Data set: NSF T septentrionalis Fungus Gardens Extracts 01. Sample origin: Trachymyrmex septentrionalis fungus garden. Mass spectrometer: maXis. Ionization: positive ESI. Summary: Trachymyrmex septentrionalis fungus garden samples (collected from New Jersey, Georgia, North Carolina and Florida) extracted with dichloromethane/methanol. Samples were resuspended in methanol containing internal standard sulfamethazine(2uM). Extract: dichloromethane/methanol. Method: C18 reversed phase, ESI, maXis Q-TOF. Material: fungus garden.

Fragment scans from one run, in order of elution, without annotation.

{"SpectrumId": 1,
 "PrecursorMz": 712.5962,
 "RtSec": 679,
 "mzs": [710.490,709.582,671.552,665.452,650.467,642.463,620.389,573.480,550.461,453.365,439.361,425.336,424.379,423.364,423.323,422.360,421.350,376.176,334.270,333.166,309.249,283.246,278.219,273.259,269.220,261.178,247.176,247.131,244.168,243.204,243.175,233.184,233.156,219.172,203.137,175.156],
 "intensities": [17,16,14,14,15,16,14,16,14,14,38,14,12,15,21,41,100,15,13,12,15,15,17,14,18,14,25,12,15,24,20,13,15,19,13,17]}

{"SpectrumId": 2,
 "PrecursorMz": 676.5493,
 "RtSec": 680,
 "mzs": [674.624,674.547,663.442,644.467,643.467,641.446,635.454,632.542,619.478,607.702,607.467,607.392,577.463,551.434,551.326,495.278,439.204,424.355,423.364,407.364,406.352,405.358,400.361,389.281,383.331,351.308,337.292,299.234,297.262,296.248,240.128,219.205,217.160,193.157,191.188,175.123],
 "intensities": [10,12,8,13,13,8,11,9,12,7,8,64,7,7,100,60,19,14,74,9,24,33,8,7,7,8,9,7,7,9,7,8,21,10,8,12]}

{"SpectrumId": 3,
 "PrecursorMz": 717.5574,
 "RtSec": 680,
 "mzs": [717.557,715.533,705.498,703.495,685.475,653.619,614.586,591.348,579.355,578.499,577.525,577.348,575.513,463.307,453.216,424.366,423.366,407.362,405.349,385.341,381.321,375.233,351.309,328.102,319.249,313.174,296.166,287.093,263.253,241.197,225.089,211.092,203.042,187.153,187.076,183.137],
 "intensities": [40,38,100,26,14,15,15,14,46,14,21,17,15,18,21,24,26,18,28,16,15,14,13,16,24,17,14,14,20,13,25,18,14,18,14,19]}

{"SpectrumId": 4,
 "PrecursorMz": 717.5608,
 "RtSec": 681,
 "mzs": [715.557,714.497,705.503,703.718,703.481,685.479,607.381,593.363,579.360,577.516,551.326,550.519,502.359,495.355,495.273,453.212,447.151,440.359,439.212,423.367,407.369,392.184,391.213,382.319,325.219,321.254,308.107,279.120,265.107,258.103,243.210,233.186,225.087,217.148,211.150,188.150],
 "intensities": [27,15,100,12,12,15,27,12,62,16,15,11,14,12,42,54,12,11,14,20,16,11,19,14,13,16,15,19,12,12,29,17,17,17,17,14]}

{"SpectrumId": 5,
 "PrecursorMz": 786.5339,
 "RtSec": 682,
 "mzs": [784.216,765.642,764.851,753.572,749.619,741.553,728.484,727.483,721.381,706.505,705.503,674.650,665.456,664.452,663.458,649.418,609.391,608.395,607.462,607.392,607.173,553.336,552.411,552.327,551.327,514.234,496.274,495.265,476.317,455.318,439.208,407.363,349.279,326.163,219.137,184.070],
 "intensities": [10,5,5,5,4,4,10,24,6,10,4,4,7,20,37,5,12,52,5,71,4,14,4,30,100,6,8,73,8,6,8,4,5,6,4,5]}

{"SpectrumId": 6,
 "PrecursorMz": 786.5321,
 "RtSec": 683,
 "mzs": [784.604,783.554,768.499,754.528,751.602,749.569,742.515,728.488,727.480,719.548,717.532,712.593,705.499,665.448,664.501,664.453,664.333,663.452,609.390,608.392,607.390,579.361,575.497,553.335,552.332,551.326,496.267,495.267,454.372,439.215,423.357,401.268,399.202,383.133,291.082,240.199],
 "intensities": [4,3,3,3,3,3,3,4,14,3,3,4,10,5,4,24,3,22,10,32,82,4,4,6,25,100,7,53,3,3,3,3,3,3,3,3]}

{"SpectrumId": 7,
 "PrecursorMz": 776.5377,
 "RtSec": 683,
 "mzs": [774.577,773.551,763.425,762.444,760.579,746.561,717.522,712.437,705.490,693.995,665.447,664.461,663.453,636.301,608.391,607.395,604.421,579.355,552.336,551.328,497.275,496.263,495.301,495.264,462.307,389.342,367.200,365.186,356.084,337.231,335.225,333.209,257.184,251.052,185.079,184.070],
 "intensities": [15,8,8,9,7,7,7,8,14,14,10,12,38,8,17,100,7,10,11,77,10,8,11,31,9,8,9,7,8,12,11,10,7,7,8,8]}

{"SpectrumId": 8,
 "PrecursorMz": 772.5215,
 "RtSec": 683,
 "mzs": [770.566,769.526,768.645,768.584,762.427,757.329,733.596,728.479,727.487,706.516,672.967,664.482,663.453,607.387,551.326,542.431,501.355,499.350,495.260,480.342,479.442,445.344,439.220,423.356,423.319,422.313,407.364,365.198,335.217,332.190,330.092,321.237,319.225,313.211,259.239,211.093],
 "intensities": [14,19,13,17,29,13,14,46,27,13,13,17,31,100,76,13,16,19,45,16,16,16,17,15,13,13,13,30,14,14,14,21,35,18,13,14]}

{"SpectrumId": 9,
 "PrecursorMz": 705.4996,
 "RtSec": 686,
 "mzs": [705.501,703.599,703.555,703.481,702.565,691.482,686.443,685.446,668.569,663.456,607.391,582.356,581.366,580.360,579.648,579.362,565.361,551.330,539.186,496.289,495.270,473.943,455.219,454.224,453.219,439.219,423.369,351.190,328.080,327.077,267.000,261.189,247.136,233.151,222.226,220.139],
 "intensities": [71,1,1,2,2,2,2,2,1,2,9,2,7,38,2,100,2,8,2,1,4,2,2,18,60,2,2,2,7,23,2,2,2,2,2,2]}

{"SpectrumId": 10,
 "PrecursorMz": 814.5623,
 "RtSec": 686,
 "mzs": [814.573,812.716,812.593,811.612,797.581,782.474,780.625,747.535,745.582,744.552,731.536,711.635,706.527,705.495,654.445,580.432,580.359,579.353,557.435,552.400,536.356,509.306,472.295,400.367,390.268,389.181,383.367,327.084,311.218,297.271,279.134,267.932,233.149,210.038,203.074,185.058],
 "intensities": [14,15,11,19,10,10,16,19,12,12,11,10,18,100,11,14,10,18,10,12,16,11,11,11,11,12,14,19,10,11,14,13,11,15,18,11]}

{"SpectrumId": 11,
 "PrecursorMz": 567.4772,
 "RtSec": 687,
 "mzs": [567.475,565.529,565.486,466.374,454.371,444.343,425.362,424.365,423.365,421.340,405.346,361.268,347.260,334.991,324.989,294.248,288.234,282.281,275.238,257.221,231.161,229.201,189.166],
 "intensities": [100,11,6,17,8,6,10,13,11,12,15,10,12,11,9,13,14,11,21,16,5,16,15]}

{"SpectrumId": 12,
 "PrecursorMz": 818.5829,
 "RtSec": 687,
 "mzs": [818.582,816.573,815.597,803.568,759.567,750.653,734.558,715.599,707.509,706.508,705.501,689.596,681.590,638.602,618.353,617.454,593.375,583.032,579.350,473.288,460.316,453.278,453.215,421.280,409.383,397.924,379.376,379.205,341.177,285.034,283.115,269.183,267.134,241.161,199.003,191.180],
 "intensities": [6,5,12,6,11,5,6,6,10,26,100,7,6,5,5,6,5,5,30,6,5,7,9,6,8,5,5,6,5,7,7,6,17,6,5,5]}
